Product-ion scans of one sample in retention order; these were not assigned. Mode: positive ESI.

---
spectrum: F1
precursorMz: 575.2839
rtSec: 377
Mz: [99.0432,111.1257,121.1041,245.1416,270.1534,291.1616,295.2091,307.2296,427.2820,455.3365,510.3071,572.2558,573.3370,575.2825]
int: [63,61,67,54,54,61,67,61,54,77,76,59,144,1000]

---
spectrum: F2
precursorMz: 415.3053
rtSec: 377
Mz: [77.0216,143.0781,152.9990,153.0926,169.0122,175.1300,187.0268,189.0203,237.2332,285.1511,289.2719,304.6729,332.2842,415.3026]
int: [87,95,87,82,106,87,84,84,98,106,101,92,109,1000]

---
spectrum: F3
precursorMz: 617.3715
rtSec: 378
Mz: [127.1502,161.0968,195.1391,227.1432,253.2232,273.1271,291.2271,303.1141,355.7394,371.1680,499.3662,507.2839,615.4552,617.3679]
int: [277,338,243,236,230,243,311,250,263,412,446,311,291,1000]

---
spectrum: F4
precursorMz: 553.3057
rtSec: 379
Mz: [95.0842,109.0966,123.1199,167.0504,209.1123,221.1394,366.2315,409.2043,473.3445,474.3461,475.3478,533.3360,550.3420,551.3259]
int: [113,113,95,95,95,92,98,92,1000,321,110,98,162,135]

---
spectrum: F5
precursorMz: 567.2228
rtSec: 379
Mz: [121.0975,147.1225,153.0952,221.1305,233.0739,249.2146,321.2153,393.2648,482.2802,489.3042,549.8276,565.3300,565.3708,567.2197]
int: [171,131,131,149,144,153,144,149,180,140,140,293,315,1000]

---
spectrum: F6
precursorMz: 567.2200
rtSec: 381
Mz: [123.1243,133.0851,143.1068,180.0771,193.0805,243.0940,251.0825,285.0874,293.2145,347.1065,354.2013,367.0896,565.3647,567.2244]
int: [181,319,187,165,159,176,286,176,187,220,165,214,363,1000]

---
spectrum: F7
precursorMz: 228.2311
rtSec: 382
Mz: [126.8534,133.1032,151.1131,169.0848,209.1842,225.2870,228.2330]
int: [43,209,201,209,137,122,1000]

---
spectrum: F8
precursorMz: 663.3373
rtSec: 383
Mz: [167.1049,254.1089,431.3685,473.3489,507.3035,543.3885,544.3971,562.4006,609.2970,629.7081,660.3580,661.3941,661.4554,663.3381]
int: [38,39,36,43,39,151,47,40,41,44,46,91,40,1000]

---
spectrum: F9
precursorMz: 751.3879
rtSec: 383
Mz: [99.0832,157.1059,179.1834,239.0841,281.2376,529.3095,631.4373,632.4432,649.4462,651.4698,717.0863,722.4558,748.3994,751.3906]
int: [107,83,83,138,101,86,229,184,255,122,104,83,164,1000]

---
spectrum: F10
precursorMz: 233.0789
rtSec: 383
Mz: [92.9565,177.2135,180.1123,193.0892,198.1165,203.1459,217.1073,233.0795]
int: [54,261,225,252,288,261,198,1000]

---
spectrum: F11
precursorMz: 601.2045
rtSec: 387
Mz: [156.0838,233.0759,254.1402,273.1257,288.1928,309.2089,417.2159,427.2907,453.2921,479.1700,518.3798,599.3187,599.3577,601.2068]
int: [139,193,143,156,160,164,160,214,147,151,147,151,177,1000]

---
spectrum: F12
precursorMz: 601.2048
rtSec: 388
Mz: [133.0892,165.1285,167.1460,193.1030,229.1479,233.0781,239.1671,381.0948,382.0986,383.2556,409.2295,479.1664,599.3672,601.2072]
int: [103,75,73,107,92,162,70,117,212,73,73,179,73,1000]

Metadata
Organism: Homo sapiens
Instrument: maXis
Run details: clinical group: healthy; material: skin swab, lower back; time: Week 8; method: reverse phase C18, positive ESI, Maxis Impact II
Data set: Lululemon clothes study
